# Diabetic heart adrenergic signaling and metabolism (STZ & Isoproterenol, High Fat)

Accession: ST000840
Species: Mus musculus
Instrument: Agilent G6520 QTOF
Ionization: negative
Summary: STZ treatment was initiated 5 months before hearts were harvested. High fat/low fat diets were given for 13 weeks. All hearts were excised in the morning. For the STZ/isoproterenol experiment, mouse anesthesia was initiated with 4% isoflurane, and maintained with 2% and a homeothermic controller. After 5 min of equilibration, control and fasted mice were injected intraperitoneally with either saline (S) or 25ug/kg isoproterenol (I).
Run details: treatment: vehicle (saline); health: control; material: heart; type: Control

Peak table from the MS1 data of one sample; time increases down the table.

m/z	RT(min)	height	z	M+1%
566.971	8.22	1.2e3	-	-
176.035	8.22	1.0e3	-	-
236.080	8.22	8.8e2	-	-
391.269	8.24	2.2e3	1	23
180.024	8.24	2.0e3	-	-
418.983	8.24	1.6e3	-	-
836.977	8.24	1.1e3	-	-
116.955	8.24	1.0e3	-	-
909.520	8.24	9.4e2	-	-
563.499	8.24	8.6e2	-	-
1104.558	8.26	1.3e3	1	63
600.473	8.26	1.3e3	-	-
668.547	8.26	1.1e3	-	-
184.086	8.26	1.1e3	-	-
560.965	8.26	8.2e2	-	-
598.475	8.27	2.7e3	-	-
410.112	8.27	1.7e3	-	-
126.997	8.27	1.2e3	-	-
881.516	8.27	1.1e3	-	-
565.975	8.27	9.8e2	-	-
830.970	8.27	9.3e2	-	-
401.927	8.27	8.7e2	-	-
135.035	8.29	1.3e3	-	-
310.982	8.29	1.1e3	-	-
146.015	8.29	1.1e3	-	-
942.003	8.29	8.3e2	-	-
689.984	8.31	1.1e3	-	-
390.153	8.31	8.2e2	-	-
814.996	8.32	3.5e3	1	24
408.130	8.32	1.7e3	-	-
628.151	8.32	1.6e3	-	-
907.547	8.32	8.3e2	1	67
189.102	8.34	1.0e3	-	-
538.983	8.34	9.9e2	-	-
536.985	8.36	3.3e3	-	-
419.977	8.36	2.4e3	-	-
808.987	8.37	1.8e3	1	25
909.506	8.37	8.2e2	-	-
423.077	8.39	1.9e3	1	20
789.005	8.39	1.0e3	-	-
815.991	8.39	8.0e2	-	-
1065.021	8.41	1.7e3	-	-
202.097	8.41	1.4e3	-	-
933.998	8.41	9.6e2	-	-
1025.043	8.41	8.3e2	-	-
914.516	8.42	9.3e2	-	-
721.474	8.44	8.5e2	-	-
108.005	8.44	8.0e2	-	-
1190.034	8.46	1.1e3	1	43
284.256	8.47	8.3e2	-	-
912.018	8.51	1.3e3	1	31
525.004	8.51	1.3e3	-	-
1047.001	8.51	8.8e2	-	-
787.007	8.56	2.0e3	1	26
1025.007	8.56	1.7e3	-	-
937.983	8.56	9.3e2	-	-
136.883	8.59	1.0e3	-	-
558.968	8.59	8.8e2	-	-
991.917	8.59	8.3e2	-	-
872.504	8.61	3.2e3	-	-
851.465	8.61	9.7e2	-	-
913.507	8.62	2.2e3	1	55
1137.558	8.62	1.2e3	-	-
936.569	8.62	8.3e2	-	-
158.072	8.64	1.4e3	-	-
252.008	8.64	1.3e3	-	-
1150.062	8.64	1.1e3	-	-
1065.036	8.64	1.1e3	-	-
502.030	8.66	4.4e3	-	-
873.507	8.66	1.8e3	-	-
999.893	8.66	1.5e3	-	-
1001.886	8.66	1.5e3	1	31
1197.585	8.67	4.3e3	-	-
1003.069	8.67	1.6e3	1	37
754.050	8.67	9.9e2	-	-
1136.077	8.69	4.0e3	-	-
1198.084	8.69	3.0e3	-	-
1063.581	8.69	2.5e3	1	40
1072.571	8.69	2.0e3	-	-
1127.581	8.69	8.0e2	2	197
376.017	8.71	3.0e3	-	-
172.088	8.71	1.4e3	-	-
1189.091	8.72	2.3e3	-	-
1188.592	8.74	4.3e3	1	38
503.026	8.74	2.7e3	-	-
1190.059	8.74	1.1e3	1	50
1138.073	8.74	8.4e2	-	-
1187.094	8.76	4.1e3	2	169
1124.588	8.76	3.9e3	1	101
1073.572	8.76	1.8e3	-	-
879.060	8.76	1.4e3	-	-
1135.079	8.77	3.8e3	-	-
1199.084	8.77	3.2e3	-	-
1063.081	8.77	3.1e3	1	39
375.022	8.79	2.3e3	-	-
1135.580	8.79	2.3e3	1	106
1073.073	8.80	1.3e3	1	82
1082.578	8.82	2.8e3	-	-
1137.075	8.82	2.4e3	-	-
628.037	8.82	1.6e3	-	-
1074.569	8.82	9.9e2	2	68
889.497	8.85	8.5e2	-	-
774.033	8.87	3.3e3	-	-
220.051	8.87	8.3e2	-	-
1083.578	8.89	2.1e3	1	59
121.022	8.89	1.8e3	-	-
1146.567	8.89	1.1e3	1	94
461.188	8.90	1.2e3	-	-
1025.049	8.92	1.5e3	-	-
887.491	8.94	3.6e3	1	50
775.030	8.94	2.2e3	-	-
960.570	8.94	1.7e3	-	-
896.559	8.94	1.1e3	-	-
180.025	8.94	8.3e2	-	-
314.023	8.97	7.9e2	-	-
648.020	8.99	4.1e3	1	24
919.027	8.99	3.2e3	-	-
441.115	8.99	9.5e2	-	-
205.999	9.00	3.4e3	-	-
833.491	9.00	3.3e3	-	-
525.007	9.00	1.3e3	-	-
265.034	9.00	1.2e3	-	-
191.043	9.00	8.8e2	-	-
859.501	9.02	4.0e3	-	-
1190.031	9.02	2.9e3	1	37
554.119	9.02	1.8e3	1	31
1047.006	9.02	1.2e3	-	-
223.063	9.04	9.0e2	-	-
173.107	9.05	2.1e3	-	-
145.979	9.05	1.4e3	-	-
797.008	9.05	1.4e3	2	74
1086.998	9.07	4.4e3	1	31
558.965	9.07	1.9e3	-	-
750.496	9.07	1.7e3	-	-
830.966	9.07	1.1e3	-	-
546.985	9.07	9.2e2	-	-
74.019	9.07	9.1e2	-	-
188.082	9.07	8.2e2	-	-
143.965	9.07	8.1e2	-	-
689.985	9.09	4.4e3	1	26
834.494	9.09	1.5e3	-	-
1105.559	9.09	1.4e3	-	-
572.460	9.09	1.4e3	-	-
274.988	9.09	1.0e3	-	-
961.987	9.10	4.2e3	1	31
1108.981	9.10	2.7e3	1	33
860.504	9.10	2.3e3	1	32
580.947	9.10	1.9e3	-	-
376.950	9.10	1.7e3	-	-
158.071	9.10	1.6e3	-	-
457.973	9.10	1.5e3	-	-
852.949	9.10	1.2e3	-	-
241.963	9.10	9.8e2	-	-
818.987	9.10	8.3e2	-	-
214.133	9.12	3.7e3	-	-
598.475	9.12	1.7e3	-	-
286.088	9.12	1.3e3	-	-
983.967	9.14	4.2e3	1	32
1005.951	9.14	3.2e3	1	25
310.981	9.14	2.8e3	-	-
292.972	9.14	2.5e3	-	-
1130.959	9.14	1.8e3	1	45
1104.559	9.14	1.6e3	-	-
433.955	9.14	1.4e3	-	-
126.094	9.14	1.2e3	-	-
832.541	9.14	1.0e3	-	-
117.049	9.14	9.9e2	-	-
600.470	9.14	9.5e2	-	-
1152.942	9.15	1.7e3	1	36
727.942	9.15	1.2e3	-	-
1063.911	9.15	1.0e3	-	-
775.506	9.15	9.6e2	1	66
455.015	9.15	8.2e2	-	-
769.922	9.17	2.6e3	-	-
880.013	9.17	1.4e3	-	-
909.476	9.17	1.1e3	-	-
901.066	9.17	9.9e2	-	-
170.071	9.17	9.9e2	-	-
668.550	9.17	9.8e2	-	-
180.017	9.17	9.8e2	-	-
622.930	9.19	4.0e3	1	15
733.018	9.19	3.3e3	1	20
461.018	9.19	3.0e3	-	-
477.937	9.19	2.8e3	-	-
790.977	9.19	2.1e3	-	-
916.916	9.19	1.5e3	-	-
771.921	9.19	1.4e3	-	-
959.941	9.19	1.3e3	-	-
918.915	9.19	1.0e3	-	-
321.068	9.20	2.6e3	-	-
754.071	9.20	2.2e3	-	-
937.973	9.20	1.5e3	-	-
518.972	9.20	1.2e3	-	-
680.890	9.20	1.2e3	-	-
588.023	9.20	1.1e3	-	-
308.017	9.20	1.1e3	-	-
287.915	9.20	1.0e3	-	-
682.888	9.20	9.9e2	-	-
1125.611	9.20	8.6e2	1	46
938.960	9.20	8.1e2	-	-
607.080	9.22	4.3e3	1	22
643.984	9.22	4.0e3	1	18
461.087	9.22	2.3e3	1	49
812.030	9.22	1.7e3	-	-
386.904	9.22	1.6e3	-	-
775.128	9.22	1.4e3	-	-
533.896	9.22	1.4e3	-	-
535.893	9.22	1.3e3	-	-
443.108	9.22	1.1e3	-	-
360.222	9.22	9.2e2	-	-
112.043	9.22	8.5e2	-	-
615.052	9.22	8.2e2	-	-
468.062	9.24	1.4e3	-	-
629.061	9.24	1.4e3	-	-
701.941	9.24	1.1e3	-	-
814.031	9.24	1.0e3	-	-
574.464	9.24	1.0e3	-	-
848.936	9.24	9.8e2	-	-
935.487	9.24	8.7e2	-	-
850.931	9.24	8.6e2	-	-
526.016	9.24	8.2e2	-	-
665.038	9.25	3.6e3	-	-
504.053	9.25	2.1e3	-	-
598.472	9.25	2.0e3	1	50
667.035	9.25	1.7e3	-	-
556.947	9.25	1.7e3	-	-
724.994	9.25	1.5e3	-	-
869.986	9.25	1.1e3	-	-
629.135	9.25	9.5e2	-	-
722.994	9.27	1.5e3	-	-
129.036	9.27	1.4e3	-	-
228.054	9.27	1.3e3	-	-
667.038	9.27	1.3e3	-	-
703.936	9.27	1.2e3	-	-
1015.522	9.27	1.1e3	-	-
379.024	9.27	8.8e2	-	-
284.252	9.27	7.9e2	-	-
482.071	9.29	4.2e3	-	-
407.957	9.29	3.2e3	-	-
833.083	9.29	1.3e3	-	-
289.033	9.29	9.5e2	-	-
351.997	9.30	3.9e3	1	19
520.044	9.30	2.8e3	-	-
409.954	9.30	2.2e3	-	-
554.949	9.30	2.1e3	-	-
354.016	9.30	1.8e3	-	-
650.123	9.30	1.8e3	-	-
183.005	9.30	1.3e3	-	-
144.057	9.30	1.2e3	-	-
373.981	9.30	1.1e3	-	-
489.113	9.30	1.0e3	-	-
342.123	9.32	3.8e3	-	-
979.622	9.32	3.4e3	-	-
628.139	9.32	3.1e3	-	-
169.009	9.32	3.0e3	-	-
519.057	9.32	1.4e3	-	-
746.048	9.32	1.3e3	-	-
400.080	9.32	1.0e3	-	-
871.983	9.32	9.5e2	-	-
542.022	9.32	8.8e2	-	-
891.042	9.32	8.2e2	-	-
614.903	9.32	8.1e2	-	-
686.092	9.34	2.8e3	-	-
540.028	9.34	2.1e3	-	-
482.137	9.34	1.8e3	-	-
280.222	9.34	1.5e3	-	-
746.041	9.34	1.2e3	-	-
329.073	9.34	1.2e3	-	-
893.041	9.34	1.1e3	-	-
374.046	9.34	1.0e3	-	-
306.984	9.34	8.8e2	-	-
483.070	9.34	8.2e2	-	-
709.136	9.34	8.1e2	-	-
371.982	9.35	2.6e3	-	-
228.055	9.35	1.5e3	-	-
256.223	9.35	1.3e3	-	-
688.090	9.35	1.2e3	-	-
796.181	9.35	9.5e2	-	-
656.547	9.35	9.2e2	-	-
854.138	9.35	9.0e2	-	-
846.471	9.35	7.9e2	-	-
503.124	9.37	4.3e3	-	-
576.003	9.37	2.7e3	1	27
525.106	9.37	2.1e3	-	-
744.049	9.37	1.5e3	-	-
668.547	9.37	1.3e3	1	46
149.023	9.37	1.2e3	-	-
211.067	9.37	1.0e3	-	-
597.986	9.37	8.9e2	-	-
510.170	9.37	8.2e2	-	-
431.005	9.39	2.5e3	1	23
649.192	9.39	1.7e3	-	-
547.080	9.39	1.4e3	-	-
232.035	9.39	1.3e3	-	-
708.078	9.39	1.3e3	-	-
671.172	9.39	1.1e3	-	-
729.126	9.39	1.0e3	-	-
504.120	9.39	1.0e3	-	-
765.487	9.39	9.9e2	-	-
429.010	9.40	4.1e3	-	-
597.058	9.40	2.4e3	1	31
262.965	9.40	1.4e3	-	-
765.101	9.40	1.3e3	-	-
540.094	9.40	1.3e3	-	-
583.062	9.40	1.3e3	-	-
486.969	9.40	1.2e3	-	-
930.524	9.40	1.2e3	-	-
1036.573	9.40	1.0e3	-	-
635.958	9.40	1.0e3	-	-
93.028	9.40	9.6e2	-	-
835.077	9.40	8.4e2	-	-
264.982	9.42	3.6e3	-	-
397.050	9.42	2.4e3	1	24
707.147	9.42	1.6e3	-	-
915.521	9.42	1.4e3	1	54
172.051	9.42	1.3e3	-	-
266.978	9.42	1.2e3	-	-
465.914	9.42	1.1e3	-	-
657.010	9.42	1.0e3	-	-
633.960	9.42	9.8e2	-	-
974.570	9.42	8.8e2	-	-
737.218	9.42	8.3e2	-	-
655.020	9.42	8.2e2	-	-
397.053	9.44	2.8e3	1	21
561.080	9.44	2.6e3	-	-
150.008	9.44	1.6e3	-	-
463.021	9.44	1.5e3	-	-
196.060	9.44	1.5e3	-	-
488.963	9.44	1.5e3	-	-
282.946	9.44	1.5e3	-	-
102.050	9.44	1.4e3	-	-
364.104	9.44	1.3e3	-	-
599.208	9.44	1.3e3	1	50
562.009	9.44	1.2e3	-	-
688.080	9.44	1.2e3	-	-
563.078	9.44	1.2e3	-	-
544.041	9.44	9.2e2	-	-
767.094	9.44	8.8e2	-	-
715.225	9.44	8.5e2	-	-
455.005	9.45	1.9e3	-	-
520.980	9.45	1.3e3	-	-
417.014	9.45	1.2e3	-	-
619.036	9.45	1.2e3	-	-
467.912	9.45	1.1e3	-	-
865.548	9.45	1.0e3	-	-
373.977	9.45	1.0e3	-	-
271.083	9.45	9.0e2	-	-
621.037	9.45	8.7e2	-	-
103.033	9.47	4.3e3	-	-
450.992	9.47	2.0e3	-	-
263.012	9.47	1.2e3	-	-
120.030	9.47	9.9e2	-	-
336.004	9.47	8.9e2	-	-
226.987	9.48	3.2e3	-	-
415.016	9.48	2.9e3	-	-
260.965	9.48	2.1e3	-	-
284.943	9.48	1.2e3	-	-
472.972	9.48	1.1e3	-	-
560.966	9.48	8.3e2	-	-
715.236	9.48	8.1e2	-	-
648.186	9.48	8.1e2	-	-
590.226	9.50	3.7e3	1	35
282.949	9.50	1.9e3	-	-
481.209	9.50	1.6e3	-	-
452.989	9.50	1.5e3	-	-
442.115	9.50	1.1e3	-	-
429.938	9.50	1.0e3	-	-
758.273	9.50	9.5e2	-	-
312.985	9.52	3.5e3	-	-
378.955	9.52	2.2e3	-	-
477.942	9.52	1.2e3	-	-
289.039	9.52	1.1e3	-	-
273.999	9.52	9.2e2	-	-
138.046	9.53	1.3e3	-	-
206.002	9.53	1.2e3	-	-
390.905	9.53	1.1e3	-	-
459.978	9.53	1.0e3	-	-
474.972	9.53	8.8e2	-	-
388.907	9.55	1.8e3	-	-
322.937	9.55	1.2e3	-	-
535.900	9.55	7.9e2	-	-
330.951	9.57	4.2e3	-	-
332.947	9.57	1.6e3	-	-
266.979	9.57	1.3e3	-	-
340.905	9.57	9.4e2	-	-
225.992	9.57	8.5e2	-	-
626.203	9.57	7.9e2	-	-
465.105	9.58	9.6e2	-	-
372.942	9.58	8.9e2	-	-
428.901	9.60	1.3e3	-	-
418.945	9.60	1.1e3	-	-
469.923	9.60	1.0e3	-	-
405.137	9.62	3.3e3	1	34
176.973	9.62	2.5e3	-	-
269.950	9.62	1.7e3	-	-
436.911	9.62	1.6e3	-	-
156.946	9.62	1.3e3	-	-
428.895	9.62	1.1e3	-	-
865.542	9.62	1.1e3	1	46
494.873	9.62	9.4e2	-	-
